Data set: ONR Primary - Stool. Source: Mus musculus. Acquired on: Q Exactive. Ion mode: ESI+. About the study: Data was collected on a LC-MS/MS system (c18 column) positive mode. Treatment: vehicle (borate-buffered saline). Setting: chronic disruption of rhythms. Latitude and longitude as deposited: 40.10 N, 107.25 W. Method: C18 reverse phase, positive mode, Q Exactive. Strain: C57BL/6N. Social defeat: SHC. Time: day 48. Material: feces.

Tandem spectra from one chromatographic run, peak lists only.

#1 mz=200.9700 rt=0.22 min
| m/z | rel. int. |
|---|---|
| 200.9729 | 18 |
| 191.9901 | 9 |
| 190.9887 | 100 |
| 172.9782 | 10 |
| 163.9951 | 2 |
| 162.9939 | 25 |
| 153.0094 | 13 |
| 144.9835 | 2 |
| 141.1026 | 3 |
| 134.9989 | 24 |
| 116.9883 | 3 |
| 84.9598 | 8 |

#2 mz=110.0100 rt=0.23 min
| m/z | rel. int. |
|---|---|
| 106.0039 | 5 |
| 105.0032 | 100 |
| 101.0250 | 3 |
| 100.0243 | 54 |
| 93.0447 | 2 |
| 86.9927 | 34 |
| 83.0605 | 3 |
| 82.0139 | 8 |
| 68.9824 | 14 |

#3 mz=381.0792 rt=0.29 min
| m/z | rel. int. |
|---|---|
| 381.0787 | 100 |
| 84.0807 | 2 |

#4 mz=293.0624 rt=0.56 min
| m/z | rel. int. |
|---|---|
| 293.0630 | 100 |
| 247.1082 | 7 |
| 154.0931 | 5 |
| 84.0807 | 14 |
| 70.0652 | 8 |
| 58.0752 | 5 |

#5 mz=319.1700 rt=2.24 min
| m/z | rel. int. |
|---|---|
| 219.1136 | 100 |
| 190.7573 | 22 |
| 158.7481 | 32 |
| 111.8139 | 20 |
| 111.8063 | 22 |
| 83.3036 | 20 |
| 73.7164 | 21 |
| 62.1261 | 20 |
| 51.3583 | 16 |

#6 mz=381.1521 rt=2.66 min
| m/z | rel. int. |
|---|---|
| 381.1499 | 100 |
| 268.1266 | 21 |
| 218.9238 | 5 |
| 84.0807 | 6 |
| 55.9362 | 4 |

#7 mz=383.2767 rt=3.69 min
| m/z | rel. int. |
|---|---|
| 383.2764 | 100 |
| 301.1549 | 19 |
| 244.2803 | 3 |
| 211.1431 | 3 |
| 91.9130 | 5 |

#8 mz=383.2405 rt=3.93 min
| m/z | rel. int. |
|---|---|
| 383.2375 | 100 |
| 309.2480 | 7 |
| 167.1945 | 6 |
| 91.9125 | 15 |
| 61.0157 | 6 |

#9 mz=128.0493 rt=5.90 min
| m/z | rel. int. |
|---|---|
| 128.0495 | 100 |
| 88.9683 | 10 |
| 67.9379 | 5 |
| 59.9307 | 11 |
| 55.9349 | 26 |

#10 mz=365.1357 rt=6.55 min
| m/z | rel. int. |
|---|---|
| 365.1357 | 100 |
| 328.3168 | 6 |
| 73.0023 | 6 |
| 57.0196 | 5 |

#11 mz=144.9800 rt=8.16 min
| m/z | rel. int. |
|---|---|
| 144.9820 | 3 |
| 121.9660 | 100 |
| 103.9554 | 15 |
| 62.9294 | 21 |

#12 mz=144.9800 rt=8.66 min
| m/z | rel. int. |
|---|---|
| 144.9820 | 3 |
| 121.9661 | 100 |
| 103.9555 | 15 |
| 62.9294 | 21 |

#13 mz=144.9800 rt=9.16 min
| m/z | rel. int. |
|---|---|
| 144.9820 | 3 |
| 121.9660 | 100 |
| 103.9555 | 15 |
| 62.9294 | 21 |

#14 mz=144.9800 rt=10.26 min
| m/z | rel. int. |
|---|---|
| 121.9660 | 100 |
| 120.9646 | 7 |
| 103.9554 | 16 |
| 62.9295 | 19 |

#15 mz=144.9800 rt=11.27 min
| m/z | rel. int. |
|---|---|
| 144.9819 | 4 |
| 121.9661 | 100 |
| 103.9554 | 16 |
| 62.9294 | 18 |

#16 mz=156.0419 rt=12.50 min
| m/z | rel. int. |
|---|---|
| 156.0421 | 100 |
| 142.9668 | 13 |
| 132.9762 | 6 |
| 132.9583 | 21 |
| 131.9740 | 23 |
| 115.9641 | 9 |
| 114.9671 | 9 |
| 114.9485 | 8 |
| 113.9637 | 47 |
| 96.9378 | 9 |
| 95.8903 | 5 |
| 90.9478 | 5 |
| 74.0966 | 11 |
| 72.9373 | 34 |
